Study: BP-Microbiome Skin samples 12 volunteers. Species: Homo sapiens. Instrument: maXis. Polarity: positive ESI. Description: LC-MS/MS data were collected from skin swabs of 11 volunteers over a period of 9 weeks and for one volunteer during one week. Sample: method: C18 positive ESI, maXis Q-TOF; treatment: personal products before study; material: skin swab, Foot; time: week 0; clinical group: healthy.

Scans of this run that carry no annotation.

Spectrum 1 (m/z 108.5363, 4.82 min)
data:
- [96.0075, 951]
- [97.0289, 999]
- [98.0125, 951]
- [99.9745, 222]
- [106.0345, 365]

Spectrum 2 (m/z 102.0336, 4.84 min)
data:
- [79.0162, 545]
- [84.9545, 109]
- [88.0240, 999]
- [91.0270, 581]
- [94.0426, 218]
- [96.9584, 277]
- [97.0291, 300]
- [98.0293, 281]

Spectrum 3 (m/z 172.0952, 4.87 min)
data:
- [83.0524, 330]
- [87.0431, 293]
- [97.9908, 263]
- [119.0623, 360]
- [130.9635, 383]
- [137.0203, 601]
- [148.9862, 541]
- [152.9675, 315]
- [154.9778, 278]
- [162.0124, 451]
- [172.0945, 999]

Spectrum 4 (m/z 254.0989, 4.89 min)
data:
- [85.1030, 415]
- [123.0803, 374]
- [135.9628, 272]
- [161.1305, 360]
- [163.0413, 394]
- [172.0977, 673]
- [172.1220, 313]
- [186.1113, 360]
- [190.7717, 313]
- [194.0752, 510]
- [194.1223, 401]
- [194.9957, 394]
- [195.1318, 306]
- [231.0147, 292]
- [234.9562, 380]
- [235.1422, 401]
- [237.0971, 360]
- [254.1009, 999]

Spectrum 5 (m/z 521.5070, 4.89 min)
data:
- [153.0904, 549]
- [166.0477, 475]
- [191.0436, 475]
- [253.0693, 483]
- [259.0847, 508]
- [337.1891, 491]
- [367.7708, 566]
- [383.0028, 491]
- [419.9485, 541]
- [435.4759, 608]
- [442.1887, 516]
- [446.8031, 591]
- [453.9453, 483]
- [498.4871, 708]
- [498.9911, 966]
- [507.4933, 999]
- [517.0020, 508]
- [518.9972, 491]

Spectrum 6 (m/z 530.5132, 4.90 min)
data:
- [97.0680, 922]
- [126.0957, 922]
- [133.0625, 676]
- [133.0877, 876]
- [135.1111, 799]
- [179.1053, 830]
- [215.1794, 676]
- [227.0586, 845]
- [230.2570, 738]
- [252.9492, 784]
- [259.1711, 753]
- [429.0367, 784]
- [441.9170, 999]
- [467.6858, 845]
- [479.2216, 830]
- [507.4863, 845]
- [519.0046, 952]
- [519.1783, 876]

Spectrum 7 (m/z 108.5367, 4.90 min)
data:
- [78.0028, 801]
- [87.0005, 999]
- [88.0643, 279]
- [89.0127, 511]
- [95.9179, 604]
- [96.0094, 662]
- [98.0116, 801]
- [103.8899, 221]

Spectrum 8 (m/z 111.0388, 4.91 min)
data:
- [82.9691, 372]
- [90.8791, 457]
- [91.0289, 403]
- [92.9431, 341]
- [96.0114, 534]
- [99.0139, 999]
- [100.0308, 651]
- [102.0382, 449]
- [108.0211, 434]

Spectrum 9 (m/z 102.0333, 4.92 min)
data:
- [79.0180, 166]
- [84.9600, 192]
- [88.0243, 999]
- [97.0278, 398]

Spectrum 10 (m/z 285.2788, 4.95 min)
data:
- [93.0869, 689]
- [101.0227, 535]
- [104.0805, 830]
- [117.0966, 521]
- [163.1455, 985]
- [167.9204, 788]
- [173.0937, 816]
- [187.1701, 661]
- [219.1945, 619]
- [224.1684, 957]
- [232.0342, 408]
- [235.0813, 535]
- [240.2316, 633]
- [241.2352, 703]
- [243.2401, 971]
- [261.2460, 464]
- [265.1709, 999]
- [280.8600, 436]

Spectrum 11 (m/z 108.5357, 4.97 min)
data:
- [87.0050, 322]
- [87.6823, 76]
- [97.5151, 729]
- [98.5120, 999]

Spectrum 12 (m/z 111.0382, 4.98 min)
data:
- [79.0191, 787]
- [87.0014, 401]
- [88.0214, 348]
- [97.0132, 553]
- [99.0130, 999]
- [100.0082, 522]
- [100.0281, 379]
- [101.9478, 431]
- [108.0169, 469]

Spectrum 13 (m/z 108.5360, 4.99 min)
data:
- [79.0173, 119]
- [87.0023, 999]
- [89.9623, 477]
- [90.9435, 440]

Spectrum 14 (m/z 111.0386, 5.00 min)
data:
- [88.0203, 999]
- [88.1165, 77]
- [91.0289, 492]
- [92.0178, 246]
- [97.0308, 692]
- [98.9395, 230]
- [99.0115, 860]
- [100.0340, 507]
- [104.0095, 131]
- [109.0400, 715]

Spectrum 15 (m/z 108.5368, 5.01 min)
data:
- [86.9541, 517]
- [87.0969, 329]
- [88.0270, 787]
- [89.9626, 552]
- [96.0113, 599]
- [98.0188, 999]

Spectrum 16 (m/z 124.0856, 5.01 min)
data:
- [84.0426, 284]
- [90.0165, 280]
- [91.0270, 251]
- [94.0734, 184]
- [100.0331, 380]
- [106.0017, 150]
- [106.0733, 213]
- [106.9432, 247]
- [109.0379, 326]
- [124.0870, 999]

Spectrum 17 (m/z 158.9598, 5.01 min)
data:
- [113.9600, 568]
- [115.9571, 446]
- [116.1048, 737]
- [117.0664, 753]
- [117.1030, 999]
- [135.9396, 953]
- [139.9812, 353]
- [141.9581, 737]
- [146.9621, 645]
- [148.9789, 538]

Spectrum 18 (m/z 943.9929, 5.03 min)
data:
- [240.0787, 124]
- [240.9512, 133]
- [255.1037, 115]
- [330.9255, 106]
- [347.0653, 106]
- [427.2312, 129]
- [499.0624, 127]
- [525.2112, 108]
- [571.9232, 122]
- [572.0991, 142]
- [581.2886, 104]
- [747.5389, 113]
- [765.8796, 122]
- [772.5618, 118]
- [870.1807, 115]
- [874.2668, 131]
- [878.1034, 111]
- [943.9889, 999]

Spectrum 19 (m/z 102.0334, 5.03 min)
data:
- [79.0195, 585]
- [80.0332, 295]
- [81.0125, 242]
- [88.0221, 999]
- [91.0232, 217]
- [97.0296, 266]
- [98.1108, 201]
- [99.9347, 197]

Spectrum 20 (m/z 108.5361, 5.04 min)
data:
- [87.0035, 999]
- [90.9455, 572]
- [98.0892, 127]

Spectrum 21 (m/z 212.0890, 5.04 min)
data:
- [82.0104, 757]
- [83.0832, 999]
- [93.0677, 444]
- [111.0775, 636]
- [113.9643, 383]
- [127.0641, 555]
- [130.0835, 414]
- [146.0863, 282]
- [152.8741, 353]
- [153.0192, 343]
- [153.9822, 313]
- [162.0023, 424]
- [165.0732, 504]
- [195.1207, 585]
- [212.0856, 454]

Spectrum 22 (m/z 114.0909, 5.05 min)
data:
- [94.9721, 115]
- [114.0916, 999]

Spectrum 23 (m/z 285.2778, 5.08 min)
data:
- [80.9481, 470]
- [99.0760, 427]
- [126.0979, 326]
- [130.9998, 340]
- [133.0670, 833]
- [137.0986, 333]
- [159.1432, 398]
- [170.1586, 420]
- [186.0485, 449]
- [190.1270, 413]
- [196.1021, 340]
- [201.1167, 413]
- [239.1278, 340]
- [240.2327, 333]
- [244.9824, 601]
- [245.0788, 319]
- [269.0597, 478]
- [285.2778, 999]

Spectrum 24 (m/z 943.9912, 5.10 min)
data:
- [263.1579, 148]
- [323.0139, 151]
- [329.0909, 154]
- [336.1715, 181]
- [409.0617, 160]
- [441.9255, 139]
- [495.8921, 148]
- [501.0004, 125]
- [567.0937, 127]
- [577.3412, 154]
- [596.9404, 133]
- [789.5339, 202]
- [793.0624, 160]
- [806.9276, 216]
- [842.7972, 163]
- [888.0927, 163]
- [940.8802, 130]
- [943.9866, 999]

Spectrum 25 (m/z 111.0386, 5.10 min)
data:
- [79.0191, 454]
- [87.0023, 159]
- [88.0240, 522]
- [91.0327, 409]
- [97.0259, 999]
- [99.0147, 439]
- [99.8691, 197]
- [100.0162, 492]
- [102.0302, 424]

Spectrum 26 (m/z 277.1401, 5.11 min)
data:
- [98.9771, 889]
- [126.8267, 268]
- [135.0904, 926]
- [138.1037, 219]
- [149.0274, 682]
- [168.9885, 597]
- [178.0720, 572]
- [186.9091, 524]
- [209.0649, 633]
- [217.0322, 487]
- [217.1055, 292]
- [218.8518, 414]
- [226.9479, 451]
- [229.1002, 682]
- [250.9550, 475]
- [253.8764, 219]
- [256.7096, 439]
- [269.1413, 999]

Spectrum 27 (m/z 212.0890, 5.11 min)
data:
- [130.0864, 745]
- [137.1313, 447]
- [155.1462, 999]
- [169.2005, 582]
- [169.9730, 701]
- [171.9812, 551]
- [189.9654, 865]
- [193.0547, 701]
- [195.1207, 835]
- [195.1395, 805]
- [204.9833, 89]

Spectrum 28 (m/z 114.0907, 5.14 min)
data:
- [105.9444, 74]
- [114.0916, 999]

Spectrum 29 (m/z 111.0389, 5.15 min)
data:
- [79.0173, 136]
- [87.0055, 900]
- [88.0270, 530]
- [96.0094, 999]
- [97.0269, 507]
- [99.0147, 553]
- [108.9570, 288]

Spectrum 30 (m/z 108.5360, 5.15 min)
data:
- [87.0042, 481]
- [96.0074, 891]
- [98.0143, 734]
- [100.0141, 795]
- [105.0154, 999]
